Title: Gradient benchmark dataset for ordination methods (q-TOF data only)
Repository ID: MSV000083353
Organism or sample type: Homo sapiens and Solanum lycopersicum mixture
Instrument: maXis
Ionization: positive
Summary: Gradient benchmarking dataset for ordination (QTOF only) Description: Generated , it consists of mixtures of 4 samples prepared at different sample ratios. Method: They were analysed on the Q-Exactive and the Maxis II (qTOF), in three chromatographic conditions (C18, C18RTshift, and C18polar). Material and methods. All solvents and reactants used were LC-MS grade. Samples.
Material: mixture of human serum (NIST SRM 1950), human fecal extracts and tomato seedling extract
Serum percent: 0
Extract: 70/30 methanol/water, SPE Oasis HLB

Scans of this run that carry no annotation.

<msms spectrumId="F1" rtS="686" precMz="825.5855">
<mz>85.0312 125.0207 126.0254 127.0298 215.1845 227.1204 229.1943 239.0942 256.9565 276.0194 385.2733 386.2737 387.2786 399.2668 399.3270 403.2826 404.2856 405.3000 413.3064 426.2381 445.2932 446.2138 446.2960 447.2967 448.2961 469.3273 479.0666 659.3011</mz>
<intensity>11 60 17 12 11 11 13 11 12 12 230 53 19 13 26 346 118 16 11 11 999 23 252 30 12 11 16 14</intensity>
</msms>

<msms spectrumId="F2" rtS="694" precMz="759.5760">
<mz>125.0214 184.0733 379.2826 380.2855 381.2979 382.3051 403.2823 404.2852 405.2869</mz>
<intensity>15 14 187 43 59 13 999 178 17</intensity>
</msms>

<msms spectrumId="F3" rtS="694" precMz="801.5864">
<mz>113.0596 125.0188 154.0517 217.1206 239.2035 285.2593 303.2675 321.2745 361.2732 381.2971 382.2967 403.2831 404.2859 405.2895 406.2896 418.2993 419.2998 421.1671 421.1888 421.2929 422.2254 422.2953 423.2958 440.2829 440.3293 441.3242 442.3343 445.2873</mz>
<intensity>23 22 18 13 19 10 65 33 15 46 12 999 180 40 12 91 34 18 20 945 14 278 52 13 40 21 15 11</intensity>
</msms>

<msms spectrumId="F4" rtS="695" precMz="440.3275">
<mz>107.0819 109.0966 133.1028 135.1218 137.0609 147.1160 149.0929 158.0346 159.0373 159.1218 159.9780 160.0447 161.1282 176.0461 191.0013 191.9991 199.0748 200.0774 213.0901 238.9164 241.1177 283.1692 303.2647 305.2815 306.2828 339.2227 422.3150 440.3267</mz>
<intensity>5 6 8 5 12 7 6 246 21 6 8 17 6 6 9 7 26 8 7 6 7 6 8 125 22 6 10 999</intensity>
</msms>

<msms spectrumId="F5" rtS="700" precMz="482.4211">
<mz>85.0269 111.1184 121.1033 131.0880 144.1005 147.0314 149.1278 165.0508 174.0257 182.9909 187.0368 190.9313 195.0510 197.1891 201.0471 202.0591 209.1881 212.0835 214.0519 232.0599 237.1080 275.0672 321.3164 345.1945 368.3154 423.3530 480.3481 482.4232</mz>
<intensity>154 121 107 127 189 115 101 104 130 97 426 97 121 124 107 223 163 98 103 129 97 125 123 149 106 98 102 999</intensity>
</msms>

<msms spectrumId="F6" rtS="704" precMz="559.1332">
<mz>169.0500 185.0407 198.1317 199.1458 223.0654 224.0625 225.0424 226.0514 227.0423 243.0859 267.0080 279.2593 285.0110 287.0085 292.0145 299.0643 300.0588 301.0627 328.0341 355.0724 356.0583 357.0846 358.0684 374.0996 376.0778 377.2352 557.3839 559.1337</mz>
<intensity>18 18 27 20 37 19 28 21 32 28 18 18 24 32 18 46 25 53 17 33 20 22 42 17 20 25 21 999</intensity>
</msms>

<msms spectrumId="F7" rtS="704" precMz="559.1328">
<mz>109.1003 205.1585 217.1950 223.0679 224.0580 225.0577 226.0470 227.0448 252.9740 281.0483 285.0117 286.0045 287.0124 288.0017 296.0054 299.0613 300.0636 301.0632 302.0573 341.0325 356.0681 357.0701 358.0724 361.0346 374.1007 388.1974 528.2953 559.1332</mz>
<intensity>15 13 14 42 20 56 41 55 13 19 63 15 31 13 13 40 51 63 20 14 53 48 38 18 13 14 13 999</intensity>
</msms>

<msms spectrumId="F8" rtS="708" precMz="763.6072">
<mz>379.2820 380.2857 381.2883 407.3134 408.3165 409.3179</mz>
<intensity>999 243 33 498 134 19</intensity>
</msms>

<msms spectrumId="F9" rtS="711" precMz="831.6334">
<mz>387.2898 407.3134 408.3167 443.2755 444.2794 445.2800 447.3084 448.3120 449.3161</mz>
<intensity>37 230 65 50 50 13 999 287 45</intensity>
</msms>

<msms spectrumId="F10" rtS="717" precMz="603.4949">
<mz>104.1044 109.1025 121.0974 133.0997 135.1173 137.1354 147.1168 149.1342 159.1195 173.1324 184.0718 187.1481 202.1622 203.1806 225.1623 233.1559 301.2131 321.1539 321.2099 321.2372 322.2368 339.2200 340.2243 341.2285 357.2352 358.2393 601.4692 603.4971</mz>
<intensity>37 36 31 39 37 28 44 30 48 44 138 62 29 34 28 33 37 31 239 177 49 999 189 30 217 43 35 522</intensity>
</msms>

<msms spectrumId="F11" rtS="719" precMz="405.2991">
<mz>81.0710 93.0716 98.1026 98.9792 99.0426 105.0711 108.0462 119.0880 121.1011 124.0384 131.0847 136.0408 149.0940 149.9929 163.1517 173.0215 220.1004 239.0369 271.9267 277.9899 293.1046 321.1993 339.2184 347.1674 353.1051 388.2631 403.3293 405.2992</mz>
<intensity>60 96 49 54 54 68 138 60 73 51 50 420 50 47 75 50 71 56 48 50 62 91 391 49 49 47 54 999</intensity>
</msms>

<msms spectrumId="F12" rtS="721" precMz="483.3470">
<mz>85.0323 86.0312 95.0463 123.0419 131.9881 143.0787 161.9977 163.1449 179.0724 187.0779 188.0748 195.0668 211.1502 211.8993 225.0703 244.9000 255.2344 267.8991 293.1295 295.1453 339.2192 357.2283 367.2181 402.2697 406.9823 422.2275 481.3595 483.3450</mz>
<intensity>43 43 57 43 41 41 35 43 40 37 43 36 37 53 37 43 38 39 40 35 69 64 38 35 39 37 274 999</intensity>
</msms>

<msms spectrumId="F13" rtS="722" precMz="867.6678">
<mz>189.1612 209.0859 213.0809 337.2009 403.2808 405.2130 405.2973 406.3047 407.2121 421.2620 425.2177 447.2998 465.2199 470.3252 481.2426 481.3681 482.2494 482.3735 483.2421 483.3482 484.3457 485.2422 485.2958 485.3584 486.3632 487.2886 487.3367 488.3418</mz>
<intensity>41 47 43 43 60 54 166 53 42 42 41 48 44 61 135 99 255 48 42 193 44 67 97 999 365 48 170 60</intensity>
</msms>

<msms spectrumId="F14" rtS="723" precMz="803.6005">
<mz>148.0018 149.1303 262.2505 278.2478 280.2634 285.2411 286.2465 301.2130 313.2667 360.2320 361.2724 362.2895 404.3219 405.2986 406.3002 407.3128 418.3315 419.2785 419.3462 420.2766 421.2031 421.2915 422.2964 423.2920 502.2565 644.4669 645.4721 688.4792</mz>
<intensity>24 26 36 76 64 162 45 37 50 42 122 26 34 999 260 48 30 155 24 29 31 841 224 47 52 76 31 28</intensity>
</msms>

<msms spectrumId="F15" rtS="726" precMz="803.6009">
<mz>278.2479 361.2744 405.2982 406.3022 407.3063 419.2797 419.3156 421.1975 421.2928 422.2950 423.2999</mz>
<intensity>19 30 999 248 27 13 11 14 780 235 30</intensity>
</msms>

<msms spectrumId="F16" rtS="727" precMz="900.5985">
<mz>215.1816 227.1444 245.1532 309.2600 310.2662 319.2425 337.2511 338.2550 339.2693 340.2734 355.2638 356.2674 357.2793 358.2791 490.2967 492.3092 508.3059 509.3071 510.3111 518.3241 526.3244 711.5350 712.5320 864.5743 865.5817 866.5875 882.5787 900.6098</mz>
<intensity>65 41 78 306 69 61 235 86 145 56 638 207 324 66 77 131 999 283 60 37 79 146 86 563 263 118 85 86</intensity>
</msms>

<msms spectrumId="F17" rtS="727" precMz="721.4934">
<mz>173.0116 183.0310 187.0274 195.0650 197.0473 199.0403 201.0409 211.0312 211.0648 215.0226 215.0577 223.0993 225.0415 225.0937 237.1151 239.1136 305.2837 337.1145 337.2059 361.2039 376.2186 377.2068 379.2143 380.2206 381.2093 439.2350 440.2377 441.2285</mz>
<intensity>270 561 787 314 616 259 731 432 539 248 559 256 501 266 500 305 340 336 713 311 295 306 999 335 342 844 272 259</intensity>
</msms>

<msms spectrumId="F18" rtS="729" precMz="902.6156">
<mz>154.0525 201.1632 215.1788 236.0963 243.2107 309.2573 321.2616 337.2515 339.2694 340.2691 355.2647 357.2772 358.2822 382.2056 405.2970 490.3010 491.2946 492.3106 493.3136 494.3216 508.3073 509.3071 848.5904 864.5809 865.5760 866.5897 884.6031 885.6070</mz>
<intensity>16 38 54 21 23 45 48 26 149 56 49 145 56 18 58 22 17 999 361 77 119 41 20 71 41 38 26 19</intensity>
</msms>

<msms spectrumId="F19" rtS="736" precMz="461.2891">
<mz>81.0675 93.0745 95.0864 109.1052 121.1012 135.1184 137.0955 149.0965 163.1115 164.0872 165.0910 165.1256 166.0960 177.0906 177.1315 190.0937 191.1064 201.1283 203.1124 205.1209 217.0353 224.0943 225.0979 231.0530 401.2650 402.2700 414.3496 461.2887</mz>
<intensity>28 45 25 39 58 62 71 50 58 59 999 30 103 65 30 29 85 25 44 86 28 30 52 26 126 41 40 246</intensity>
</msms>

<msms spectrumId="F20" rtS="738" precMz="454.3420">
<mz>80.0636 95.0895 97.0690 111.0840 119.0846 123.0476 149.1332 151.1071 159.1121 161.1289 172.0498 175.1416 189.1658 201.1649 203.1759 209.0750 213.0891 215.1849 223.0918 237.1032 256.2630 305.2838 307.1584 336.1048 424.2928 436.3194 439.3192 454.3429</mz>
<intensity>33 38 27 27 33 25 53 31 31 59 269 33 70 70 41 28 87 28 49 28 30 138 30 25 25 27 29 999</intensity>
</msms>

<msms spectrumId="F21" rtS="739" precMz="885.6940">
<mz>172.0483 305.2846 453.3350 454.3418 455.2844 455.3454 456.3474 505.2938 602.3916 885.6920</mz>
<intensity>11 23 20 999 11 319 52 10 16 98</intensity>
</msms>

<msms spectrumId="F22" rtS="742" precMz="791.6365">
<mz>127.0384 135.1156 159.1067 184.0738 210.9187 236.2340 267.0527 270.1884 299.2630 347.2982 367.1438 368.1794 369.1932 378.2961 393.2877 397.2700 405.1908 407.3138 408.3184 409.2215 409.3111 415.2801 632.4637 633.4660 787.5459 788.5482 789.4880 789.5605</mz>
<intensity>14 18 13 18 12 15 13 12 29 35 14 13 22 13 12 15 16 999 259 14 45 18 15 13 12 62 33 202</intensity>
</msms>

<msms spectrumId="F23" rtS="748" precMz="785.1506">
<mz>81.0733 86.0976 123.0459 152.0651 166.0542 179.0670 184.0726 185.0775 196.0609 207.1005 298.2709 312.2848 330.2521 357.2763 359.0237 401.2671 403.2821 407.3184 416.0424 500.2705 507.5014 524.4429 524.5060 525.5078 526.5117 669.5045 783.4130 785.1469</mz>
<intensity>44 79 39 38 39 53 999 81 46 38 62 94 53 43 46 44 74 152 38 37 42 77 643 302 52 40 39 526</intensity>
</msms>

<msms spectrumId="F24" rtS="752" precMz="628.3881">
<mz>113.0594 119.0883 159.1073 161.1217 182.0494 183.0520 194.0511 195.0533 196.0663 197.0708 250.1126 251.1173 252.1042 273.1871 297.1289 303.0731 335.1038 365.2365 481.4130 560.3246 561.3483 572.3325 573.3282 596.3021 610.3792 625.0269 626.3902 628.3874</mz>
<intensity>61 39 43 39 999 60 325 80 119 45 592 110 48 40 52 42 42 51 49 117 43 74 80 43 75 90 55 222</intensity>
</msms>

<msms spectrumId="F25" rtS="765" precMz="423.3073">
<mz>84.0813 108.0254 136.0407 137.0429 151.9947 161.1346 182.9601 190.0425 211.1463 217.1925 225.2354 237.0528 241.0705 255.0755 257.0858 262.2510 277.1385 295.1195 296.1104 307.1536 364.2884 365.1902 402.3105 420.3023 421.3042 423.3068</mz>
<intensity>51 51 342 136 53 83 54 55 47 47 48 49 62 48 50 74 51 47 49 74 86 57 57 56 64 999</intensity>
</msms>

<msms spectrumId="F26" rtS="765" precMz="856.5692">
<mz>150.1311 173.0618 262.2550 263.2510 280.2656 281.2672 283.0193 337.1817 337.2747 338.2793 339.2751 360.2301 404.3185 405.2853 420.3199 422.3230 423.3369 434.2664 455.2799 455.3145 456.2574 456.3126 457.3206 678.4875 679.4864 696.4943 697.5003 856.5692</mz>
<intensity>46 41 382 71 280 56 39 46 999 310 53 99 113 60 47 361 82 132 69 156 50 70 47 105 92 379 140 131</intensity>
</msms>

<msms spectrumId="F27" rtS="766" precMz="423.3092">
<mz>105.0354 121.0985 136.0382 137.0237 137.0404 141.9881 161.1326 163.1460 164.0360 167.0261 171.0340 178.0218 179.0672 184.9907 197.0601 207.0950 208.0826 223.0686 233.1258 320.1524 321.0925 363.2436 363.2906 364.2909 377.2447 402.3037 405.3683 423.3057</mz>
<intensity>31 30 126 27 28 36 46 32 30 29 34 41 27 31 33 47 27 29 27 27 26 30 96 66 27 32 26 999</intensity>
</msms>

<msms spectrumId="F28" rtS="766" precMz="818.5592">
<mz>126.0919 135.1164 184.0739 197.0791 262.2529 280.2247 280.2621 281.2680 299.2601 300.2612 301.2533 360.1714 360.2277 361.2312 404.3134 405.3272 421.2039 422.2426 422.3265 423.3096 434.2598 435.2776 440.3391 640.4742 641.4742 658.4810 659.4749 693.4049</mz>
<intensity>46 38 40 43 240 36 236 39 999 146 37 46 106 37 98 38 37 40 332 633 102 61 33 156 80 326 109 41</intensity>
</msms>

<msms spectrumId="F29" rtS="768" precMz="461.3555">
<mz>84.0820 120.0742 139.1098 143.0824 144.0798 145.0802 149.0977 175.1105 183.0460 184.0583 195.0620 221.1123 223.0853 224.0949 225.1017 226.1041 237.1014 239.1122 291.0899 316.2756 348.2314 352.2939 377.2615 384.3312 426.0668 431.3450 444.3515 459.3386</mz>
<intensity>50 45 50 57 897 96 77 47 57 47 63 49 120 999 494 109 164 60 53 46 56 50 45 57 49 72 45 350</intensity>
</msms>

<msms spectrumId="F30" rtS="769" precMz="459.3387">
<mz>109.1007 133.1004 144.0578 144.0817 145.0959 183.0676 183.0931 197.1097 222.0750 223.0870 224.0949 225.0976 237.1018 238.1041 239.1131 250.1138 301.1656 335.2084 347.2199 361.2308 368.2939 375.2584 403.2821 417.2866 417.3760 431.3379 432.3579 459.3374</mz>
<intensity>17 17 32 138 17 17 17 33 45 68 999 217 149 69 17 30 14 21 21 21 18 15 17 18 15 41 14 661</intensity>
</msms>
